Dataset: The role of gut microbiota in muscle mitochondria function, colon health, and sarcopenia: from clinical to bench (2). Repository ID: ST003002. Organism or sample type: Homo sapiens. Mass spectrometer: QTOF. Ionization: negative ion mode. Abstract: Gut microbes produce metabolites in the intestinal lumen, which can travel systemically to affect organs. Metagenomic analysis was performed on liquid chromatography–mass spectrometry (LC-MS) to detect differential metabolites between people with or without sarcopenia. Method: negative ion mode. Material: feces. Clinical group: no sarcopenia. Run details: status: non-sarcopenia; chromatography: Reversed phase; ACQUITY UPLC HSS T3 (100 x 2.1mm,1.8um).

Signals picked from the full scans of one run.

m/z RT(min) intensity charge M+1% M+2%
251.126 6.06 2.4e3 - - -
385.092 6.06 4.0e4 1 15 -
387.105 6.07 2.9e3 1 18 -
187.134 6.09 5.7e3 1 13 -
257.082 6.12 4.8e3 1 13 -
267.029 6.16 1.6e3 1 20 -
161.036 6.17 8.2e3 1 10 -
239.034 6.17 2.7e3 1 13 -
331.248 6.18 1.9e3 1 24 -
209.949 6.20 2.4e3 1 19 19
269.045 6.23 9.1e3 - - -
421.155 6.30 2.1e5 1 17 25
484.150 6.30 7.8e4 1 17 24
519.332 6.30 4.9e4 1 21 3
843.315 6.30 1.7e4 1 38 65
555.308 6.30 1.1e4 1 27 29
582.327 6.30 6.9e3 1 27 5
535.146 6.30 3.9e3 1 24 30
1039.669 6.30 2.2e3 1 68 22
506.131 6.30 2.1e3 1 25 34
519.120 6.30 1.7e3 - - -
503.336 6.33 1.7e3 1 35 -
566.332 6.34 1.7e3 1 40 -
533.311 6.40 1.4e4 1 28 5
209.949 6.55 2.9e3 - - -
143.108 6.55 1.9e3 - - -
435.134 6.63 1.3e5 1 17 25
391.143 6.63 6.8e3 1 23 28
457.115 6.63 5.4e3 1 22 32
871.272 6.63 2.3e3 1 49 72
498.128 6.63 1.7e3 1 29 32
157.054 6.64 3.7e3 1 11 30
255.160 6.68 1.1e4 1 11 -
497.346 6.68 1.7e3 1 26 -
239.059 6.69 4.1e3 1 19 11
223.028 6.69 3.4e3 1 18 12
327.217 6.70 1.9e3 - - -
407.279 6.70 3.7e3 1 21 -
347.059 6.70 3.3e3 1 16 -
201.149 6.74 6.7e3 - - -
375.184 6.75 9.3e3 1 20 5
199.133 6.75 1.9e3 1 17 -
225.926 6.79 1.5e3 - - -
539.313 6.82 2.1e3 1 32 39
503.336 6.83 9.5e3 1 28 4
227.129 6.84 2.4e3 - - -
329.233 6.85 2.0e3 1 20 -
209.949 6.87 3.3e3 - - -
243.899 6.88 1.8e3 - - -
435.132 6.90 1.5e3 1 32 32
268.037 6.94 3.7e3 - - -
283.061 6.95 1.9e4 1 14 -
389.269 6.99 6.7e3 1 24 -
373.092 7.00 1.1e4 1 16 -
285.076 7.00 5.5e3 1 12 -
257.175 7.04 2.5e3 - - -
391.284 7.07 3.4e3 1 22 -
451.305 7.07 1.8e3 1 29 -
367.118 7.08 1.6e4 1 17 3
157.123 7.09 1.6e3 - - -
355.118 7.12 2.0e3 1 20 -
595.349 7.14 6.1e4 1 23 4
658.344 7.14 3.6e4 1 27 4
631.325 7.14 1.1e4 1 30 30
593.333 7.14 1.0e4 1 32 -
656.328 7.14 2.4e3 1 37 -
617.330 7.14 1.8e3 1 41 -
153.868 7.16 1.8e3 - - -
355.154 7.18 3.8e3 - - -
293.175 7.18 1.5e3 - - -
267.123 7.20 7.4e3 1 16 -
565.282 7.20 1.8e3 1 35 16
391.283 7.21 9.4e3 1 20 -
427.259 7.21 2.5e3 - - -
389.269 7.22 9.1e4 1 17 -
779.545 7.22 1.4e4 1 38 15
550.110 7.22 1.6e3 1 26 82
425.245 7.23 2.9e3 1 23 -
427.215 7.26 3.7e3 1 24 8
215.165 7.29 7.8e3 1 13 -
351.086 7.29 2.6e3 1 26 -
359.189 7.29 9.0e3 1 16 4
217.003 7.31 3.2e3 - - -
213.150 7.33 1.7e3 - - -
209.949 7.35 3.3e3 - - -
243.899 7.35 2.5e3 - - -
269.081 7.38 6.8e3 1 14 -
219.978 7.38 2.5e3 - - -
359.189 7.44 5.4e3 1 16 -
391.285 7.45 1.0e5 1 17 2
427.261 7.45 2.7e4 1 18 23
783.576 7.45 1.9e4 1 42 8
454.280 7.45 5.2e3 1 24 -
476.262 7.45 2.3e3 1 26 -
354.105 7.50 2.0e3 - - -
471.310 7.53 2.1e3 1 38 -
391.285 7.54 1.1e5 1 17 2
427.261 7.54 3.6e4 1 17 24
783.576 7.54 2.5e4 1 37 8
353.102 7.54 1.2e4 - - -
476.261 7.54 2.4e3 - - -
552.125 7.54 2.1e3 1 25 86
61.989 7.57 1.1e4 - - -
410.220 7.57 2.8e3 1 22 32
437.240 7.58 1.1e4 1 19 3
374.244 7.58 2.4e3 1 30 -
269.081 7.59 3.7e3 1 17 -
239.129 7.59 1.9e3 - - -
265.180 7.62 1.7e3 - - -
982.987 7.63 1.9e3 - - -
425.246 7.64 1.5e4 1 18 22
424.246 7.64 8.8e3 - - -
115.921 7.64 2.2e3 - - -
779.546 7.65 2.1e5 1 45 9
389.270 7.65 1.6e5 1 17 -
489.194 7.65 2.4e4 1 30 8
449.290 7.65 6.8e3 1 27 -
801.526 7.65 4.1e3 1 48 14
474.246 7.65 3.7e3 1 25 -
495.331 7.65 3.2e3 1 27 -
157.123 7.69 3.1e3 1 9 -
473.217 7.73 3.6e3 1 24 -
217.003 7.73 2.8e3 - - -
449.172 7.73 1.7e3 1 23 27
436.335 7.74 2.1e3 - - -
387.254 7.78 8.1e4 1 18 -
775.513 7.78 1.3e4 1 38 12
423.230 7.78 7.7e3 1 23 27
472.230 7.79 1.9e3 1 26 -
447.310 7.79 1.6e3 1 32 -
438.261 7.80 1.7e3 1 27 -
313.238 7.83 4.7e3 1 18 -
531.368 7.83 2.8e3 1 27 -
389.269 7.87 2.5e4 1 20 -
425.245 7.87 5.3e3 1 22 29
452.264 7.87 4.3e3 1 26 -
171.139 7.87 2.2e3 - - -
229.181 7.92 4.4e3 1 12 -
209.949 7.92 3.2e3 1 16 -
243.899 7.96 3.0e3 - - -
438.262 7.99 3.1e4 1 16 2
451.305 8.01 2.1e3 1 27 -
391.284 8.01 1.9e3 1 28 -
450.261 8.01 1.6e3 1 29 -
243.196 8.02 2.0e3 1 16 -
281.248 8.07 2.1e3 - - -
487.305 8.08 5.9e3 1 30 6
438.262 8.14 6.3e4 1 15 2
315.253 8.14 2.6e3 1 20 -
538.186 8.14 2.2e3 1 30 -
877.528 8.15 2.2e3 1 34 -
241.216 8.15 1.5e3 - - -
485.326 8.19 4.9e3 1 28 -
523.308 8.20 1.6e3 1 33 -
185.154 8.21 1.6e3 - - -
351.087 8.23 2.2e4 1 16 2
414.082 8.23 2.0e3 1 25 -
533.347 8.24 4.5e3 1 32 -
536.321 8.25 8.7e3 1 35 7
509.302 8.26 7.9e3 1 23 27
476.263 8.27 3.5e3 1 29 -
865.617 8.27 6.4e3 1 49 11
783.578 8.29 3.4e5 1 51 10
391.285 8.29 1.4e5 1 17 2
427.262 8.29 1.1e5 1 16 23
491.210 8.29 9.0e4 1 26 5
454.280 8.29 2.8e4 1 18 3
805.557 8.29 7.0e3 1 43 10
61.989 8.30 1.6e4 - - -
434.267 8.31 6.3e3 1 19 -
422.267 8.31 4.0e3 1 20 -
781.560 8.32 2.5e4 1 40 -
489.194 8.33 1.0e4 1 33 -
115.921 8.33 3.3e3 - - -
161.914 8.33 1.8e3 - - -
425.246 8.34 2.2e4 1 19 -
452.264 8.34 1.4e4 1 19 -
779.544 8.34 5.0e3 1 40 -
436.337 8.35 1.5e5 1 40 6
499.332 8.35 5.9e4 1 35 7
389.269 8.35 3.6e4 1 16 -
536.261 8.35 3.4e4 1 44 11
873.679 8.35 2.0e4 1 84 30
472.312 8.35 2.9e3 1 46 32
315.253 8.35 1.9e3 1 19 -
550.328 8.35 1.8e3 1 48 -
521.312 8.36 1.9e3 1 46 -
197.808 8.38 3.9e3 - - -
199.804 8.38 2.1e3 - - -
195.811 8.39 3.6e3 - - -
217.003 8.44 2.1e3 - - -
243.196 8.45 2.6e3 - - -
185.154 8.45 2.1e3 - - -
422.267 8.47 4.7e3 1 21 -
449.326 8.48 1.8e3 1 28 -
398.217 8.56 4.2e3 1 18 -
335.222 8.56 1.6e3 - - -
452.277 8.56 1.6e3 - - -
219.977 8.58 1.6e3 - - -
243.899 8.62 2.7e3 - - -
209.948 8.62 2.2e3 - - -
423.180 8.66 1.5e3 1 41 -
452.277 8.68 4.1e4 1 16 2
552.201 8.68 2.6e3 1 29 -
271.227 8.77 2.4e3 1 20 -
239.067 8.82 1.6e3 - - -
537.323 8.83 3.0e3 1 28 10
209.948 8.83 2.1e3 1 19 -
118.920 8.84 3.2e3 - - -
478.292 8.97 2.0e3 1 26 -
436.282 9.02 3.0e3 1 24 -
199.170 9.04 1.6e3 - - -
345.243 9.10 1.2e4 1 22 -
375.290 9.13 5.8e3 1 20 -
485.326 9.16 3.5e3 1 26 -
455.315 9.22 2.0e3 1 36 -
297.243 9.24 1.7e3 - - -
134.895 9.27 5.2e4 - - -
375.290 9.27 4.5e4 1 17 2
751.586 9.27 2.5e4 1 43 8
475.215 9.27 2.1e4 1 29 6
411.266 9.27 5.1e3 1 21 32
136.891 9.28 1.4e4 1 9 3
199.170 9.56 1.7e3 - - -
205.159 9.59 1.7e3 - - -
303.195 9.60 1.9e3 - - -
295.227 9.64 1.7e3 1 20 -
281.248 9.68 4.1e3 1 22 -
537.323 9.68 2.3e3 - - -
535.308 9.69 1.5e3 - - -
569.256 9.72 1.2e4 1 34 8
116.929 9.73 6.9e4 - - -
469.331 9.74 9.0e3 1 25 5
411.266 9.74 7.6e3 1 22 28
161.914 9.74 3.7e3 - - -
845.627 9.74 2.8e3 1 59 15
475.215 9.74 1.3e5 1 28 5
751.587 9.74 8.4e4 1 44 8
375.290 9.74 2.7e4 1 19 2
435.310 9.74 4.6e3 1 26 -
216.853 9.74 3.2e3 1 25 -
117.929 9.75 6.1e3 - - -
115.921 9.75 5.8e3 - - -
473.219 9.75 3.1e3 1 26 -
773.567 9.75 1.8e3 1 48 -
99.926 9.76 1.5e4 1 10 -
114.934 9.76 2.3e3 - - -
460.267 9.77 1.7e3 - - -
132.900 9.84 2.4e3 - - -
384.236 9.84 1.8e3 1 23 -
299.259 9.84 9.7e4 1 13 1
134.895 9.84 8.9e4 1 7 26
335.235 9.84 1.3e4 1 15 29
473.198 9.92 5.9e3 1 31 -
373.274 9.93 1.5e4 1 21 -
747.554 9.93 4.5e3 1 48 18
409.250 9.93 4.0e3 1 25 33
213.186 9.99 2.2e3 1 17 -
469.331 10.06 2.0e3 1 26 -
297.243 10.09 1.9e4 1 16 -
389.246 10.39 1.4e4 1 17 22
413.290 10.39 9.0e3 1 21 -
132.900 10.39 2.5e3 - - -
134.895 10.40 9.0e4 1 7 25
277.216 10.50 3.4e3 1 22 -
134.895 10.55 8.0e4 - - -
389.245 10.55 1.9e3 1 26 42
61.989 10.57 2.9e3 - - -
271.227 10.58 3.9e3 1 15 -
283.263 10.58 5.3e3 1 21 -
311.168 10.83 1.7e3 1 22 -
241.216 10.96 2.0e3 1 19 -
115.921 10.97 9.3e3 - - -
161.914 10.97 6.5e3 - - -
234.819 10.98 2.2e3 - - -
132.900 11.04 3.3e3 - - -
134.895 11.05 1.2e5 1 7 25
158.939 11.05 3.1e4 1 9 2
114.949 11.05 2.6e3 1 13 -
279.232 11.05 2.0e3 1 20 -
455.209 11.05 1.9e3 - - -
379.157 11.05 1.7e3 - - -
391.261 11.06 4.4e3 1 23 34
555.134 11.06 2.2e3 1 42 -
325.183 11.27 1.9e3 1 27 -
378.917 11.54 2.4e3 - - -
136.891 11.55 1.3e4 - - -
135.895 11.55 3.9e3 - - -
132.900 11.56 1.5e3 - - -
255.232 11.57 1.6e3 - - -
134.894 11.68 4.9e4 - - -
116.928 11.71 4.5e4 - - -
381.173 11.71 3.6e4 1 22 4
158.939 11.71 2.4e4 1 10 3
362.939 11.71 4.8e3 - - -
117.929 11.71 3.9e3 - - -
114.949 11.71 2.0e3 - - -
114.934 11.71 1.6e3 - - -
281.248 11.72 4.7e3 1 19 -
1035.990 11.76 6.8e3 - - -
384.934 11.77 2.2e3 - - -
498.914 11.87 2.8e3 - - -
113.989 11.95 1.6e3 - - -
112.986 12.00 1.2e5 - - -
154.973 12.00 6.7e3 - - -
1033.988 12.02 4.1e5 1 19 -
248.960 12.03 8.8e3 - - -
68.996 12.04 8.7e3 - - -
116.929 12.07 1.0e5 - - -
158.939 12.07 2.3e4 1 10 3
99.926 12.07 1.5e4 1 9 -
146.966 12.07 3.1e3 - - -
114.934 12.07 2.9e3 - - -
114.949 12.07 1.9e3 - - -
117.929 12.08 8.7e3 - - -
61.989 12.08 2.3e3 - - -
118.927 12.08 2.0e3 - - -
143.991 12.09 2.9e3 - - -
305.022 12.10 1.5e4 - - -
387.025 12.10 1.2e4 - - -
469.027 12.10 5.4e3 - - -
194.989 12.10 2.2e3 - - -
141.017 12.10 1.2e5 1 3 -
417.321 12.10 2.9e4 1 18 3
59.015 12.10 1.6e4 - - -
223.020 12.10 7.0e3 - - -
281.248 12.10 6.7e3 1 17 -
363.250 12.10 3.4e3 1 23 -
402.999 12.10 2.2e3 - - -
118.919 12.12 4.5e4 - - -
102.923 12.12 2.2e3 - - -
393.276 12.13 3.4e3 1 17 25
283.028 12.13 2.7e3 1 29 -
201.025 12.14 2.6e4 1 14 10
299.005 12.14 3.7e3 1 11 -
359.014 12.15 1.5e4 1 21 13
343.036 12.15 8.9e3 1 34 28
501.025 12.15 1.6e3 - - -
378.983 12.15 4.3e3 1 19 14
517.002 12.15 4.2e3 1 28 22
532.980 12.16 1.6e4 1 13 9
173.013 12.16 7.9e3 1 6 -
690.968 12.16 4.5e3 1 18 12
456.994 12.16 2.9e3 1 16 -
614.982 12.16 2.3e3 1 16 22
220.995 12.16 1.9e3 - - -
217.003 12.17 1.7e5 1 3 1
374.992 12.17 6.4e4 1 6 9
392.964 12.17 6.3e3 1 13 35
550.952 12.17 2.8e3 1 22 49
234.975 12.18 1.5e4 1 7 34
410.936 12.19 3.4e3 1 13 82
980.013 12.23 2.1e3 1 22 -
194.928 12.29 3.7e3 - - -
219.978 12.29 2.3e3 - - -
192.958 12.34 3.2e3 - - -
219.848 12.35 3.6e3 - - -
153.868 12.35 3.3e3 1 14 67
257.819 12.35 3.2e3 - - -
255.821 12.35 3.0e3 - - -
221.846 12.35 2.2e3 - - -
164.837 12.37 4.9e3 - - -
197.808 12.38 4.1e4 - - -
195.811 12.38 3.4e4 - - -
199.805 12.38 1.7e4 - - -
160.842 12.38 1.6e4 1 2 95
134.894 12.38 4.1e3 1 13 36
201.802 12.38 2.6e3 - - -
116.929 12.39 1.3e5 - - -
99.926 12.39 1.9e4 1 10 3
117.929 12.39 1.0e4 - - -
114.934 12.39 3.4e3 - - -
118.927 12.39 2.4e3 - - -
221.850 12.39 1.7e3 - - -
209.949 12.42 3.7e3 1 15 18
243.899 12.42 2.6e3 - - -
217.003 12.47 3.0e3 - - -
225.926 12.54 2.1e3 - - -
219.851 12.56 3.1e3 - - -
221.849 12.57 2.7e3 - - -
141.868 12.59 2.0e3 - - -
197.903 12.66 1.5e3 - - -
330.842 12.71 1.8e3 - - -
232.874 12.72 2.9e3 - - -
254.856 12.72 1.9e3 - - -
79.958 12.73 3.5e4 - - -
98.957 12.73 2.4e4 - - -
254.949 12.73 1.9e3 - - -
81.954 12.73 1.6e3 - - -
194.928 12.74 7.5e3 - - -
97.960 12.74 3.6e3 - - -
96.961 12.75 8.4e5 - - -
216.909 12.75 3.9e3 - - -
292.895 12.78 2.3e3 - - -
247.839 12.82 4.3e3 1 14 -
167.882 12.85 1.9e3 - - -
210.900 12.90 1.9e3 - - -
